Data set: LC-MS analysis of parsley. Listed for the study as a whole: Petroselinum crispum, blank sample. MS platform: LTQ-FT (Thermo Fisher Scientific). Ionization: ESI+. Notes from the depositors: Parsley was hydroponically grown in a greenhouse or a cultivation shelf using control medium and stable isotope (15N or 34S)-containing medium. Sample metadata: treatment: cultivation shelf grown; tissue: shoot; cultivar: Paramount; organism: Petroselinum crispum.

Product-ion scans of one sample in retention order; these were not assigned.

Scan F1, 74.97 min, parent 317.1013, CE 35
# mz;norm. int.
233.0584;1.00
234.0560;0.39
232.2128;0.16
231.0838;0.09

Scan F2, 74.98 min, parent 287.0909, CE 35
# mz;norm. int.
203.0188;1.00
204.0072;0.85
202.0619;0.04

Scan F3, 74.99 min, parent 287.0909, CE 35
# mz;norm. int.
203.0009;1.00

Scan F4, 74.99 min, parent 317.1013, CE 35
# mz;norm. int.
233.0513;1.00
232.1842;0.11
231.0271;0.09

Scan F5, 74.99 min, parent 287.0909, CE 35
# mz;norm. int.
202.9776;1.00
204.0303;0.21

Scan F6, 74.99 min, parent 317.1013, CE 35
# mz;norm. int.
233.0517;1.00
234.0592;0.61
232.1891;0.17
231.0571;0.11

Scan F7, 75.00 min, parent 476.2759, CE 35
# mz;norm. int.
458.2397;1.00
335.2772;0.83
415.3290;0.09
261.2055;0.05
304.3451;0.02
433.3143;0.02

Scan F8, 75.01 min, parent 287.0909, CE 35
# mz;norm. int.
202.9849;1.00

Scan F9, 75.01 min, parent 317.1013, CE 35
# mz;norm. int.
232.9849;1.00
232.2188;0.11
231.0298;0.11

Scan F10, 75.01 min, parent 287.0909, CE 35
# mz;norm. int.
203.0175;1.00
204.0256;0.22

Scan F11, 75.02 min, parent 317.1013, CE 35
# mz;norm. int.
233.0744;1.00
234.0402;0.69
232.1297;0.15
231.0725;0.10

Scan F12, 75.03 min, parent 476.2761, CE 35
# mz;norm. int.
458.2542;1.00
335.3590;0.76
415.2004;0.09
261.2869;0.07
287.1752;0.03

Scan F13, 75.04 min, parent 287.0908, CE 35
# mz;norm. int.
202.9799;1.00
201.1099;0.02

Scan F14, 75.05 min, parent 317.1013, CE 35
# mz;norm. int.
233.0306;1.00
231.0191;0.09
232.0098;0.08

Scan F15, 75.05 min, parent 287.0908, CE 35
# mz;norm. int.
202.9943;1.00
204.0237;0.23

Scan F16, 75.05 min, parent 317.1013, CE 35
# mz;norm. int.
233.0854;1.00
234.0329;0.44
232.1631;0.15
231.0642;0.08

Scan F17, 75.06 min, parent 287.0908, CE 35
# mz;norm. int.
202.9948;1.00

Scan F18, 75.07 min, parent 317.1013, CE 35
# mz;norm. int.
233.0566;1.00
232.2043;0.11
231.0567;0.09

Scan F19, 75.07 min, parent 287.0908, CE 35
# mz;norm. int.
202.9967;1.00
204.0135;0.70

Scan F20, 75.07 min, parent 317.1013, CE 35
# mz;norm. int.
233.0786;1.00
234.0373;0.73
232.0253;0.15
231.0127;0.09

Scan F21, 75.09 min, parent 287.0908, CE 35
# mz;norm. int.
203.0104;1.00
202.1420;0.03

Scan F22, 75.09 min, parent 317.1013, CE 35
# mz;norm. int.
233.0287;1.00
232.2191;0.11
231.0710;0.10

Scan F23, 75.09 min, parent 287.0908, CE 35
# mz;norm. int.
203.0502;1.00
204.0155;0.58
202.1264;0.04

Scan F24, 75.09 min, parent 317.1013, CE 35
# mz;norm. int.
233.0804;1.00
234.0632;0.40
232.1852;0.15
231.0867;0.09

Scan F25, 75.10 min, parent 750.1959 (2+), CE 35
# mz;norm. int.
731.5982;1.00
732.6721;0.34
606.6088;0.27
703.6403;0.25
716.4326;0.16
719.0690;0.16
523.3778;0.15
742.6314;0.14
271.3625;0.13
691.7221;0.13
364.3633;0.12
379.1779;0.12
587.3063;0.12
740.7077;0.11
543.3732;0.11
704.9350;0.10
661.5172;0.09
456.7777;0.09

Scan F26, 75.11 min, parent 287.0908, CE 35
# mz;norm. int.
203.0011;1.00

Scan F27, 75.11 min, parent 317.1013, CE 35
# mz;norm. int.
233.0241;1.00
231.0385;0.10
232.0176;0.08

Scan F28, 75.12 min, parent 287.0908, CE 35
# mz;norm. int.
202.9868;1.00
203.9825;0.35

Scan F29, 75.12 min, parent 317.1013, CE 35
# mz;norm. int.
233.0675;1.00
234.0384;0.45
232.1797;0.16
231.0742;0.10

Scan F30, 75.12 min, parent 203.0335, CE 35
# mz;norm. int.
159.0255;1.00
146.9675;0.47
174.9846;0.33
131.0585;0.18

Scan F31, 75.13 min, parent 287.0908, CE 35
# mz;norm. int.
203.0417;1.00
202.1910;0.04

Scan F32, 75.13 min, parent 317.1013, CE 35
# mz;norm. int.
233.0403;1.00
232.2182;0.12
231.0473;0.10

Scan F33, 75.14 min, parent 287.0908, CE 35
# mz;norm. int.
203.0122;1.00
203.9988;0.59
202.0121;0.03

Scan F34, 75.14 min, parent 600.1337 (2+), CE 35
# mz;norm. int.
457.0378;1.00
457.7460;0.05
476.7129;0.03
465.1024;0.02
466.0608;0.02

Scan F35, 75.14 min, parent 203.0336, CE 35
# mz;norm. int.
159.0376;1.00
147.0300;0.50
175.0574;0.33
131.0361;0.22

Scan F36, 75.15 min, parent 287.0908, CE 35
# mz;norm. int.
203.0039;1.00
202.1836;0.04

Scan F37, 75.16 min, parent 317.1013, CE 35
# mz;norm. int.
233.0469;1.00
232.2102;0.10
231.0452;0.09

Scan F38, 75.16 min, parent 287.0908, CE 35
# mz;norm. int.
203.0551;1.00
204.0042;0.25
202.1662;0.04

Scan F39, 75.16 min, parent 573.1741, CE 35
# mz;norm. int.
287.0996;1.00
203.1266;0.26
555.2215;0.12
371.1731;0.10
489.1803;0.07
269.0728;0.04

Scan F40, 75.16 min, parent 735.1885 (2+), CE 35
# mz;norm. int.
592.1696;1.00
425.2911;0.84
649.4595;0.75
717.1889;0.63
642.8821;0.58
709.6573;0.54
467.1161;0.53
523.3931;0.50
562.4597;0.48
442.0742;0.48
507.4932;0.47
690.4966;0.43
651.2576;0.43
716.5222;0.43
418.5448;0.34
736.8683;0.34
697.5168;0.33
551.6597;0.33

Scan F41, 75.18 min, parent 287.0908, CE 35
# mz;norm. int.
202.9595;1.00

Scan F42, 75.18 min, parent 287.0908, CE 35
# mz;norm. int.
203.0299;1.00
204.0164;0.43
202.1630;0.04

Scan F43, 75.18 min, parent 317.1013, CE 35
# mz;norm. int.
233.0435;1.00
232.2260;0.11
231.0552;0.09

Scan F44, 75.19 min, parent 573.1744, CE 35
# mz;norm. int.
287.1113;1.00
203.0054;0.27
555.1993;0.10
371.1804;0.09
489.2005;0.08
269.1889;0.04

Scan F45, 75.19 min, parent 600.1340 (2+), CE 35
# mz;norm. int.
457.0632;1.00
457.7606;0.05
477.3228;0.03

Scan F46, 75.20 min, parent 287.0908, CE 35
# mz;norm. int.
202.9781;1.00
201.0833;0.02

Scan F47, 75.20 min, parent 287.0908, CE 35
# mz;norm. int.
203.0058;1.00
203.9926;0.30

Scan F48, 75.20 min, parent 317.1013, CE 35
# mz;norm. int.
233.0434;1.00
232.2164;0.10
231.0403;0.10

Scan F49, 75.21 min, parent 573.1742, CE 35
# mz;norm. int.
287.1248;1.00
203.1079;0.27
555.2267;0.12
371.2014;0.08
489.1473;0.08
269.1965;0.03

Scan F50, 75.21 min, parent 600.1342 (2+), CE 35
# mz;norm. int.
457.2205;1.00
456.4957;0.20
477.2723;0.03

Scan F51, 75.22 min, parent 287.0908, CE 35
# mz;norm. int.
202.9756;1.00
202.1776;0.03

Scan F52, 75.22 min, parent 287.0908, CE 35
# mz;norm. int.
203.0213;1.00
203.9981;0.60
202.0239;0.03

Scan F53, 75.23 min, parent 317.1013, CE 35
# mz;norm. int.
233.0374;1.00
231.0641;0.10
232.1746;0.10

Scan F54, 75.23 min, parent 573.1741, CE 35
# mz;norm. int.
287.1136;1.00
202.9919;0.25
555.1927;0.12
371.1573;0.09
489.2043;0.07
269.1792;0.04

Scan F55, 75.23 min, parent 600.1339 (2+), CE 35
# mz;norm. int.
457.0764;1.00
457.7552;0.06
477.3479;0.03

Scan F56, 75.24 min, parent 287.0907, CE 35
# mz;norm. int.
202.9866;1.00

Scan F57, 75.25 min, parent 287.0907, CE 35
# mz;norm. int.
202.9634;1.00
204.0230;0.26

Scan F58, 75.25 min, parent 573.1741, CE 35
# mz;norm. int.
287.2181;1.00
203.0068;0.26
555.3193;0.13
489.2718;0.09
371.2700;0.08
269.1459;0.04

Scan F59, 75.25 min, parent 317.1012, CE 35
# mz;norm. int.
233.0400;1.00
231.0672;0.10
232.0177;0.07

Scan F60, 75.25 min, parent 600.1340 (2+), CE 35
# mz;norm. int.
457.0923;1.00
457.7173;0.05
477.1207;0.03

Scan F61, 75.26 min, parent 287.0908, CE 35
# mz;norm. int.
203.0248;1.00
202.0644;0.02

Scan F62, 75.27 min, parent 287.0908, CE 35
# mz;norm. int.
203.0019;1.00
204.0195;0.59
201.9991;0.03

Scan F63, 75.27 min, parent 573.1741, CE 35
# mz;norm. int.
287.1071;1.00
203.0215;0.24
555.3018;0.12
489.1674;0.07
371.2248;0.07
269.1616;0.04

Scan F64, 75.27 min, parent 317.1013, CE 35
# mz;norm. int.
233.0409;1.00
232.2470;0.13
231.0484;0.11

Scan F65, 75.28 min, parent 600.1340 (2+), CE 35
# mz;norm. int.
457.2378;1.00
456.5560;0.22
477.2036;0.04

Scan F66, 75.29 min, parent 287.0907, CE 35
# mz;norm. int.
202.9833;1.00

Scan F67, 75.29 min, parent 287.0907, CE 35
# mz;norm. int.
202.9711;1.00
204.0070;0.24

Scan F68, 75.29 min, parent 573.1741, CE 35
# mz;norm. int.
287.1407;1.00
203.0028;0.28
555.2242;0.14
371.2002;0.09
489.2233;0.06
269.1806;0.05

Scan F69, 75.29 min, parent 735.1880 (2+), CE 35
# mz;norm. int.
592.0516;1.00
469.3323;0.46
507.3337;0.45
717.6046;0.32
425.2637;0.29
551.3641;0.23
519.0861;0.18
620.2623;0.17
690.3497;0.17
699.4332;0.13
661.7381;0.13
449.1455;0.13
466.9110;0.13
920.8279;0.13
519.8398;0.12
592.6993;0.12
442.4925;0.11
448.2455;0.11

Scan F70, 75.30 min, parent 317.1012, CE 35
# mz;norm. int.
233.0085;1.00
232.2718;0.13
231.0215;0.09

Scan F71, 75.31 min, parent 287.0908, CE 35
# mz;norm. int.
202.9959;1.00

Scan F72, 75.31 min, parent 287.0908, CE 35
# mz;norm. int.
203.0304;1.00
204.0062;0.54
202.1828;0.05

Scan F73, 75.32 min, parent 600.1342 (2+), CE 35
# mz;norm. int.
457.2394;1.00
456.5805;0.20
477.2464;0.03

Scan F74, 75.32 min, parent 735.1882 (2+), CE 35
# mz;norm. int.
591.9676;1.00
507.3804;0.59
717.2191;0.33
491.4162;0.28
469.4256;0.26
549.6788;0.22
592.6686;0.22
551.5183;0.20
425.0915;0.20
443.0288;0.19
649.5016;0.19
610.8817;0.18
691.6293;0.16
676.5302;0.13
523.3471;0.13
861.9169;0.12
535.2906;0.12
689.5757;0.12
